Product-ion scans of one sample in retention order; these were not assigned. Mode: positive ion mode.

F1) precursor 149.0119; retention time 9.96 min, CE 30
73.9237 18
84.9604 100
105.9359 25

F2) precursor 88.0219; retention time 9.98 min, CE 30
69.0706 5
70.0661 100
72.9987 10

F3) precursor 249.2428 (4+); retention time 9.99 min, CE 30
70.1396 6
140.1438 100
141.1469 6
161.0965 9
204.1370 5
302.2797 14
358.3427 14
358.8448 7
464.4172 24
465.4247 5
490.4359 5
576.5446 16
602.5627 4
603.5601 5

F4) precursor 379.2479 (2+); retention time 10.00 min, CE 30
58.0659 13
70.1478 9
80.0550 16
87.0452 8
88.0762 11
89.0604 100
102.0680 18
124.0807 12
133.0864 64
140.1439 18
155.0983 8
177.1130 22
239.1279 6
292.2006 6

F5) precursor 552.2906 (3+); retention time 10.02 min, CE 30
120.0816 100
121.0834 8
129.1027 16
209.1400 7
233.1642 37
234.1700 7
237.1344 21
251.1509 11
269.1617 41
365.2343 7
584.2755 6
625.3845 6
800.3153 7
931.4254 9

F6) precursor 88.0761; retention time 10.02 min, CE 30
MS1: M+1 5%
56.0502 1
69.0707 2
70.0662 29
72.9987 3
88.0761 100

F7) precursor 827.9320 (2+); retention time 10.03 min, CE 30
120.0805 25
129.1028 96
156.0759 21
233.1641 31
237.1338 34
251.1501 24
269.1618 100
389.2572 12
488.3309 18
800.3154 16
899.3827 31
900.4065 12
931.4235 15
1167.5460 16

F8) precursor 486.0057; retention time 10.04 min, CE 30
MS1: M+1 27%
140.1439 26
302.0396 62
332.0113 27
344.0164 53
345.0219 45
346.0271 24
360.0079 43
362.0242 100
374.0217 79
378.0188 40
392.0342 43
426.9931 46
441.9769 38
443.9964 63

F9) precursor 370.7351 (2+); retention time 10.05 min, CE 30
57.0710 19
71.0863 20
80.0549 16
87.0450 11
89.0604 100
102.0678 12
111.0442 11
117.0736 13
124.0809 14
129.0551 22
133.0865 51
140.1439 13
155.0984 10
177.1130 13

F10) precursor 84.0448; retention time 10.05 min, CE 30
55.0551 24
56.0506 19
84.0453 100

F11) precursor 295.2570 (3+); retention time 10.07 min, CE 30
69.9256 6
140.1438 100
141.1470 9
236.8777 11
250.8940 12
254.8867 8
268.9034 12
278.0724 5
372.8181 5
431.3596 8
543.4797 4
569.4664 9

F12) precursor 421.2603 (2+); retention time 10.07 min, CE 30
69.0342 20
71.0862 67
72.0897 16
85.1017 38
86.1052 13
87.0450 27
89.0604 100
99.0451 13
111.0442 13
133.0863 45
140.1439 30
149.0227 47
150.0272 19
177.1132 14

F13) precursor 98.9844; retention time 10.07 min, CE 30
55.0551 2
58.0298 1
70.0661 1
71.0498 1
83.0861 1
98.9844 100

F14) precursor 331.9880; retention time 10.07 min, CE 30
57.0709 4
58.0659 100
98.9844 13
140.1440 75
141.1471 6

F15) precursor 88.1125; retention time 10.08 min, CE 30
70.0661 100
72.9987 10

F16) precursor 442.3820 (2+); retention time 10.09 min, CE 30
88.0761 8
140.1439 100
141.1468 8
442.3860 8
632.4931 7
682.6203 5
708.6064 18
709.6085 6
744.6136 12
745.6330 6

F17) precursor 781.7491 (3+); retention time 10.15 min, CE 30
203.1393 58
265.1205 43
293.1116 100
710.3950 42
745.9205 47
746.4232 46
859.4488 58
859.9508 55
868.4564 52
868.9681 73
869.4768 49
1150.6663 42
1178.6798 89
1179.6777 71

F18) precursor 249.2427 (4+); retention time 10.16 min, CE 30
140.1439 100
141.1469 9
161.0965 10
203.1063 23
204.1370 4
302.2792 11
358.3429 16
358.8448 9
464.4184 25
465.4247 6
490.4359 6
576.5457 14
602.5627 6
603.5601 8

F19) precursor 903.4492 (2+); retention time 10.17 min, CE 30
129.1026 100
242.1513 14
329.1835 6
337.2223 20
355.2354 17
1277.6027 42
1278.5969 22
1364.6282 17
1365.6304 13
1451.6738 57
1452.6711 35
1453.6633 10
1564.7434 16
1565.7333 9

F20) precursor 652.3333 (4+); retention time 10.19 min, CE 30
184.0720 40
518.2789 74
554.2726 85
562.7855 92
563.2796 50
568.2702 49
631.6612 41
631.9926 76
677.3483 50
677.6780 100
761.3826 40
946.9834 53
1016.0200 40
1211.5861 44

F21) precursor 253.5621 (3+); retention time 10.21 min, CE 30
57.0709 20
58.0659 100
69.9922 9
97.7281 4
98.9844 20
140.1437 57
141.1469 8
195.1012 6
197.1172 6
350.2658 7
368.2796 37
369.2796 10
394.2953 5
480.4046 7

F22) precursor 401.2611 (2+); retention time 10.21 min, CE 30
58.0659 5
73.0289 4
80.0550 11
87.0450 7
89.0604 100
102.0677 22
124.0810 12
133.0863 68
134.0895 4
140.1439 8
146.0940 7
155.0984 7
177.1129 22

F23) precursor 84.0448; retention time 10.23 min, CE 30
55.0551 22
56.0502 22
67.0551 1
69.9323 2
84.0453 100

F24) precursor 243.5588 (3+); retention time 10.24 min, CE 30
57.0709 75
58.0659 94
74.0970 5
123.1165 6
140.1439 100
141.1469 6
165.0926 5
169.0868 7
226.1795 5
306.2407 8
308.7723 5
340.2460 5
477.4035 18
479.3797 11

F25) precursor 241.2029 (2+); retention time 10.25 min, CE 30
58.0660 100
70.1235 10
81.0707 12
113.0602 18
121.1009 7
123.1165 34
140.1439 12
153.1279 7
183.1024 7
205.1226 7
223.1328 8
241.2036 33
342.2613 88
343.2684 17

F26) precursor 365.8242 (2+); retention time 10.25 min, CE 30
57.0709 38
58.0660 67
140.1439 100
141.1470 8
340.2458 8
479.3788 25
480.3839 5
591.5086 12
618.5186 12
619.5271 4

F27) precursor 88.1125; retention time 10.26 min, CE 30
56.0503 4
70.0661 100
72.9987 10

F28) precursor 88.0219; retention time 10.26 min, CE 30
69.0706 6
70.0661 100
72.9987 10

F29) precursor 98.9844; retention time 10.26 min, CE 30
55.0551 1
70.0656 1
71.0498 1
72.9118 1
83.0861 1
98.9844 100

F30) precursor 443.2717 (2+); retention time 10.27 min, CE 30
69.0341 24
70.9976 11
87.0449 29
88.0761 7
89.0603 100
99.0449 18
111.0442 9
131.0709 11
133.0861 52
140.1436 54
144.0785 8
152.0570 9
155.0710 9
177.1130 21

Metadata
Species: Homo sapiens
Mass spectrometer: Agilent 6545 QTOF
Genotype: KDM2B knockdown (shKDM2B)
Extract: 80% methanol
Material: breast cancer cells
Strain: MDA-MB-231
This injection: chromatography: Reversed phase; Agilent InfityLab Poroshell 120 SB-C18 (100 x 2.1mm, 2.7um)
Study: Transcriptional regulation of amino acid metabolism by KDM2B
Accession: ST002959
